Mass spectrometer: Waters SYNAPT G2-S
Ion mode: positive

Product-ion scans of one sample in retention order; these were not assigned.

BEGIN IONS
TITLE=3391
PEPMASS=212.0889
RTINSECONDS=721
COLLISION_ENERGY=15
56.0508 70
58.0671 39
70.0659 31
74.0599 64
79.9824 53
101.0045 95
109.0106 84
113.1067 88
118.0822 53
122.9501 38
138.9471 100
140.9653 82
174.9206 37
176.0706 41
END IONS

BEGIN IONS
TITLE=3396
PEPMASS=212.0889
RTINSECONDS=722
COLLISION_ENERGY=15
78.9843 100
99.0907 62
110.0399 45
113.1047 95
116.0527 67
126.1034 37
135.0874 43
138.9500 37
140.9631 35
152.1148 40
154.9625 53
170.9763 35
176.0666 42
195.1255 38
END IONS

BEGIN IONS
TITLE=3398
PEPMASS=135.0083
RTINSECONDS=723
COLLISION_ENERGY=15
63.0823 24
78.9836 75
79.9170 27
89.0047 58
104.9991 100
110.0240 28
135.0096 61
END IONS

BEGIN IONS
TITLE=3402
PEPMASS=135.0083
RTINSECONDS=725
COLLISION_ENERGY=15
78.9839 55
104.9993 100
END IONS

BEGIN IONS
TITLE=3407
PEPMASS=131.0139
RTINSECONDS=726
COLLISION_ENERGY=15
52.0688 39
78.0292 55
78.9829 100
END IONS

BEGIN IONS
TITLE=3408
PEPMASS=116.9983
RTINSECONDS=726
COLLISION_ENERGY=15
116.9976 100
END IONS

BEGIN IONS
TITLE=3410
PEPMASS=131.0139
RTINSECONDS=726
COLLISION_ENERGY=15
78.9864 100
END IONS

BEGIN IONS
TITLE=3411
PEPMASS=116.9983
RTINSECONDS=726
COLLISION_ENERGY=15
79.2998 100
END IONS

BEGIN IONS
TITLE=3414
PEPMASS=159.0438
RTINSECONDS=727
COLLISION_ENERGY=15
62.9907 44
85.0121 57
90.0039 48
101.0057 52
113.0031 52
115.0767 47
116.9972 59
117.0016 60
117.1295 47
118.0030 41
123.8825 49
136.0733 58
143.0573 64
159.0441 100
END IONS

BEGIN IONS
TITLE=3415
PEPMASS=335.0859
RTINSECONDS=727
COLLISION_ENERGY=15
78.9845 50
81.0706 32
122.9536 93
138.9472 95
138.9511 100
156.9595 64
159.0440 56
162.9846 57
164.9633 82
190.9775 80
200.9958 49
219.0076 94
220.9878 41
261.0536 92
END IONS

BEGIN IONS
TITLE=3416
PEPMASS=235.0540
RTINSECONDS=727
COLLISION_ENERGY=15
111.0899 5
120.9374 5
129.0380 6
138.9490 100
143.1160 4
146.9522 4
147.9527 5
156.9545 7
156.9600 21
168.9544 4
169.8305 6
184.0762 7
190.9788 10
194.9746 5
END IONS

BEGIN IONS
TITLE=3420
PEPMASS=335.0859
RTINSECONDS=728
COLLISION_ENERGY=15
79.0542 18
122.9551 22
138.9484 100
139.9511 16
156.9575 20
159.0425 12
162.9841 27
164.9629 13
200.9987 26
201.9975 16
202.9769 17
219.0081 58
261.0521 61
262.0518 12
END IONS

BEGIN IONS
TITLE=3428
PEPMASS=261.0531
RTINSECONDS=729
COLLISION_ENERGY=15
99.0887 26
104.9454 47
138.9483 100
140.9645 44
143.1169 44
146.9920 41
148.9679 33
156.9559 38
162.9854 20
172.9649 26
190.9746 21
200.9996 22
201.8143 24
244.1454 26
END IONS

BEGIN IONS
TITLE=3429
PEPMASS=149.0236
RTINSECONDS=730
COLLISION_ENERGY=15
104.6736 61
119.2132 55
131.0149 79
149.0232 100
END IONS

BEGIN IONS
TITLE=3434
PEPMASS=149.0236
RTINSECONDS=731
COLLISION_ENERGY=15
77.0046 100
79.0012 56
92.9992 80
95.0130 58
101.0039 83
106.0589 89
132.9924 59
149.0236 56
END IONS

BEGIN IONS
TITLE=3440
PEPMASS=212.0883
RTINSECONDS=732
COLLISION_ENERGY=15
69.0422 24
78.9848 36
99.0911 100
103.0215 31
122.9526 28
123.0908 43
123.9530 24
127.1041 52
132.9589 58
136.0079 42
140.9632 32
176.0729 47
176.8920 47
185.0711 29
END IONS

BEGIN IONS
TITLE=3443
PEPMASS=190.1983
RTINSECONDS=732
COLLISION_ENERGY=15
62.9904 42
92.9979 33
103.0232 17
105.0004 21
113.0053 18
113.1061 33
115.0178 27
115.0215 100
116.9995 52
120.0122 27
122.9526 28
131.0101 68
134.0302 17
137.0230 19
END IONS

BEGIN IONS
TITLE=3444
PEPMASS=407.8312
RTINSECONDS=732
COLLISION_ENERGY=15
113.1055 100
113.1108 54
156.1463 35
157.0993 27
202.0884 62
203.0879 24
216.2149 26
238.0997 23
260.9893 25
307.1582 48
334.8248 24
375.0661 33
392.0435 32
407.8295 45
END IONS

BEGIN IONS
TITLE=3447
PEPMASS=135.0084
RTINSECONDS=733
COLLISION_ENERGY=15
59.9576 55
64.0306 49
78.0360 63
96.0297 49
106.1163 30
130.0785 29
135.0092 100
END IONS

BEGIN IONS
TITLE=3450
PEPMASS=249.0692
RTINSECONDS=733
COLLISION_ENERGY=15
122.9538 36
135.0893 100
139.1208 33
140.9636 96
231.0910 33
236.0825 46
END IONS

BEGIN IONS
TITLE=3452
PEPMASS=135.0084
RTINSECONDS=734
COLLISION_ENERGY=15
61.4115 100
78.9830 53
END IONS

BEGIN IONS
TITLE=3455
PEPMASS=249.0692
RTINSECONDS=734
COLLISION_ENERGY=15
84.0697 62
97.9882 24
111.0903 31
113.1080 100
122.9526 35
131.9440 30
141.1359 22
166.9388 24
191.9757 35
END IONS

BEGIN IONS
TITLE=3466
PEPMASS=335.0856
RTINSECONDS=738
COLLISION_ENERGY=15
78.9844 16
122.9547 37
138.9490 100
140.9455 17
140.9643 22
156.9589 57
159.0438 35
162.9844 21
164.9613 22
164.9663 19
190.9798 26
200.9979 25
219.0082 72
261.0511 56
END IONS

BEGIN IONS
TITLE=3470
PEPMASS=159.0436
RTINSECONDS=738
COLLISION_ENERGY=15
62.9909 68
71.0487 29
78.9843 27
86.9917 19
87.0255 22
89.0055 24
101.0046 68
103.0188 20
111.0243 60
113.0017 28
113.0049 56
116.9996 100
129.0351 31
159.0419 38
END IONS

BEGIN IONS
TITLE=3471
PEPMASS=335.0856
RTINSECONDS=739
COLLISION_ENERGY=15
78.9848 12
122.9545 31
138.9493 100
156.9594 43
159.0420 14
162.9837 14
164.9642 12
174.9828 11
190.9796 13
194.9733 18
200.9989 14
202.9761 15
219.0075 32
261.0529 46
END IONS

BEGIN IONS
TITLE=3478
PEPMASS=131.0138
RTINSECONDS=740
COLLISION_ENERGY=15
68.6134 77
78.9829 100
114.5374 44
END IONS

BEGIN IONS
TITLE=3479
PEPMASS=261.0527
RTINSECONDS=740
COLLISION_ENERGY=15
78.9838 14
128.0907 20
132.9926 16
134.9530 17
138.9491 100
146.9526 32
153.0035 19
162.9818 25
189.0013 22
200.9949 20
203.9572 20
219.2458 42
231.0443 14
255.1274 34
END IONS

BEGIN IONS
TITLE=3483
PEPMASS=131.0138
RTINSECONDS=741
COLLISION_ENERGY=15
63.5184 100
END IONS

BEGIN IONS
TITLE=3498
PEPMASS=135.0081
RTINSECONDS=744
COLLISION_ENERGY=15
116.9979 46
124.8474 100
132.8554 34
END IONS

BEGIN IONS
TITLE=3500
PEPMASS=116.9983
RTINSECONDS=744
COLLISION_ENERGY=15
52.2960 43
100.1427 100
END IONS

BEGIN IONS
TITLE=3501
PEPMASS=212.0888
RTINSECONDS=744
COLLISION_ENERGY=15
96.9940 77
103.0188 100
104.9444 70
115.0496 35
122.9598 53
124.0796 56
125.0901 28
135.0057 88
138.9500 81
139.9452 44
140.9684 95
141.1591 40
153.0846 42
203.0871 28
END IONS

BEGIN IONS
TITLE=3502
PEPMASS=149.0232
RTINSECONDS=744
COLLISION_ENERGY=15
92.9996 100
142.2391 35
END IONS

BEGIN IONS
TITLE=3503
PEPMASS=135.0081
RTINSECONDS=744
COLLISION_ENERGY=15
135.0071 100
END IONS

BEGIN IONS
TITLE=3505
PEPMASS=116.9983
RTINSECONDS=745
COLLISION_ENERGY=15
116.9996 100
END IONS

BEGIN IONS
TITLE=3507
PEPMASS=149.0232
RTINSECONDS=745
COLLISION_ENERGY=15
77.0046 42
93.0019 54
98.0794 54
133.0724 100
END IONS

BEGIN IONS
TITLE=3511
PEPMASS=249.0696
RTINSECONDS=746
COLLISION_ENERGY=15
103.0165 51
113.1079 27
116.9321 57
125.1042 80
138.9465 100
139.1032 37
140.9652 86
141.9651 43
152.9629 55
178.8954 39
190.1980 29
190.8216 59
235.1480 31
249.0701 29
END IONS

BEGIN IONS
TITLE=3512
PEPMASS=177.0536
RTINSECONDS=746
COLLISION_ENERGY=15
78.9844 39
86.9902 23
87.0237 24
97.0126 14
103.0201 29
104.9994 34
113.0081 25
116.9984 40
131.0151 23
133.0299 14
135.0057 19
136.0851 14
159.0448 100
160.9363 13
END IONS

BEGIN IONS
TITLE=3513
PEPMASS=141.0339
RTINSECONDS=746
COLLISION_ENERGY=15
74.0945 100
101.0026 31
103.0209 51
END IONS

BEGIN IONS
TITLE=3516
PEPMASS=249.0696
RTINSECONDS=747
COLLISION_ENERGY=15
70.9475 85
85.0766 69
91.9656 88
114.1093 88
122.9537 100
158.9568 73
202.0800 58
226.1933 58
238.1031 77
END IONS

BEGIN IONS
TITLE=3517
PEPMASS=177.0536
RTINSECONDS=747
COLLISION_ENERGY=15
77.0075 15
78.9831 23
79.9825 19
101.0041 37
103.0172 19
103.0214 41
104.9988 28
115.0187 35
116.9967 13
117.0017 30
131.0141 21
135.0082 16
141.0363 18
159.0446 100
END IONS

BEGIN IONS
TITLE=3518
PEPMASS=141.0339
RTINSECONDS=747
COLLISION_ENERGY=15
127.0197 100
END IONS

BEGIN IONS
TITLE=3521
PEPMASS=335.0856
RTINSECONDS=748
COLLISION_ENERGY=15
79.0547 24
122.9545 42
138.9486 100
156.9575 17
159.0439 20
162.9838 23
164.9612 17
190.9786 33
194.9732 31
200.9991 23
202.9773 35
219.0084 55
261.0499 16
261.0551 24
END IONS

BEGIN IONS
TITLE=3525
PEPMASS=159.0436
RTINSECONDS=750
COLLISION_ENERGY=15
62.9917 23
78.9846 62
87.0241 32
101.0050 31
103.0215 22
113.0043 41
113.0428 19
116.9962 23
118.0017 34
119.0020 20
129.0352 100
135.0077 37
147.0457 23
159.0419 31
END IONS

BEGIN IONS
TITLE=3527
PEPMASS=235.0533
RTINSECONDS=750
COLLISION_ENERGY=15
104.9429 11
113.1048 8
120.9387 17
122.9525 8
138.9487 100
142.0786 9
156.9577 11
160.0409 6
160.9742 8
164.9640 7
165.1617 9
194.9089 11
201.1010 6
207.0042 8
END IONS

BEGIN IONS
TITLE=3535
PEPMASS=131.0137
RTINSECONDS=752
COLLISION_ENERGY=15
103.0528 71
113.0015 100
END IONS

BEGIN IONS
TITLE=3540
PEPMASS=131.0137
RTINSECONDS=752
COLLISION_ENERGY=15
78.9849 93
111.1190 100
113.0035 93
END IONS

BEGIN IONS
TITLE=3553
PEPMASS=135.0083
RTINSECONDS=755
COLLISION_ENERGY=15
73.8971 25
79.9844 35
90.0111 23
102.9372 75
105.0002 49
111.9127 75
116.9970 37
119.9874 52
124.9389 49
125.1370 100
135.0049 28
END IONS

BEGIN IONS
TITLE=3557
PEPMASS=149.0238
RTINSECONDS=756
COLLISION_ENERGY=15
77.0053 100
104.0577 39
119.0133 39
131.0102 38
131.0145 68
140.9295 33
END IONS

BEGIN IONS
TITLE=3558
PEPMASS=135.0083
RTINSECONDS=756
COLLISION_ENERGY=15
62.9912 36
78.9848 46
81.0798 41
135.0051 100
END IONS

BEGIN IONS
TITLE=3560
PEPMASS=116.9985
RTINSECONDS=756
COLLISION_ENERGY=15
62.9895 100
END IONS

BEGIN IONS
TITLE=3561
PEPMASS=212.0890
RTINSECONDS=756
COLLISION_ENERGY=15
93.0157 30
103.0188 43
114.1155 48
122.9541 100
122.9773 43
123.9526 28
140.9687 72
151.1062 69
158.0604 28
169.1391 80
172.0126 41
176.0684 74
188.9864 76
194.1265 97
END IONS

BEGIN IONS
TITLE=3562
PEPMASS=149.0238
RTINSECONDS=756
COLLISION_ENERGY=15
77.0058 100
92.1466 36
119.0151 32
138.0248 39
END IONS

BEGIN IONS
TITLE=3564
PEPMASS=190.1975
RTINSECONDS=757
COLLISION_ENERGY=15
61.0114 43
62.9911 100
75.0253 35
77.0046 29
78.9873 34
80.9834 44
97.0088 34
116.9985 45
118.0017 40
119.0124 37
120.1277 28
159.0418 41
164.8658 41
186.2018 39
END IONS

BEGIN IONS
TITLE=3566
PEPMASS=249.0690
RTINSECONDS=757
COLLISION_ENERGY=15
78.9844 54
118.0868 51
127.1169 51
138.9465 57
152.9495 62
156.9554 43
158.0588 70
172.9692 51
178.1730 76
210.1894 38
225.1517 100
END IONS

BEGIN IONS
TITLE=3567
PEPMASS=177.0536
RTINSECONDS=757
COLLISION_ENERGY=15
62.9897 58
78.9845 99
87.0246 12
97.9950 13
98.9732 12
103.0187 35
104.9995 40
111.0243 13
113.0030 20
116.9975 14
131.0136 23
135.0109 14
159.0441 100
160.0439 24
END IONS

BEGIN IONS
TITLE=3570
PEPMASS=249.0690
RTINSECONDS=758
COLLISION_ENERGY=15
113.1038 88
118.0823 41
126.1005 47
138.9496 82
182.1602 100
187.1412 50
202.0856 76
233.0198 56
239.1804 100
END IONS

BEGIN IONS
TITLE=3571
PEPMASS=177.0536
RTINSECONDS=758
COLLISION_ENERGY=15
78.9848 100
86.9968 24
87.0270 31
93.0020 17
98.9735 16
104.9971 32
113.0058 84
115.0210 73
116.9970 93
129.0326 39
135.0075 21
141.0378 21
159.0444 66
159.1136 19
END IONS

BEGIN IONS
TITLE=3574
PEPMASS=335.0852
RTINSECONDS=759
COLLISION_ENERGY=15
122.9548 61
138.9484 100
139.9497 18
140.9642 24
156.9598 30
159.0431 35
162.9843 46
164.9641 22
190.9772 34
200.9977 19
202.9759 25
219.0075 63
261.0500 69
262.0555 23
END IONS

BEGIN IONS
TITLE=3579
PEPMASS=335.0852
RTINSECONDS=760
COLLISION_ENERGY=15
122.9544 26
138.9487 100
146.9532 12
156.9586 30
159.0438 15
162.9840 23
164.9636 13
176.9619 20
188.9986 13
190.9755 20
200.9977 20
202.9776 13
219.0081 50
261.0519 38
END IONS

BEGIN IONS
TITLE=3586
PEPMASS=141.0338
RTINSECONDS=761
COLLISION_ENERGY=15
62.9903 38
84.5611 100
100.4857 80
END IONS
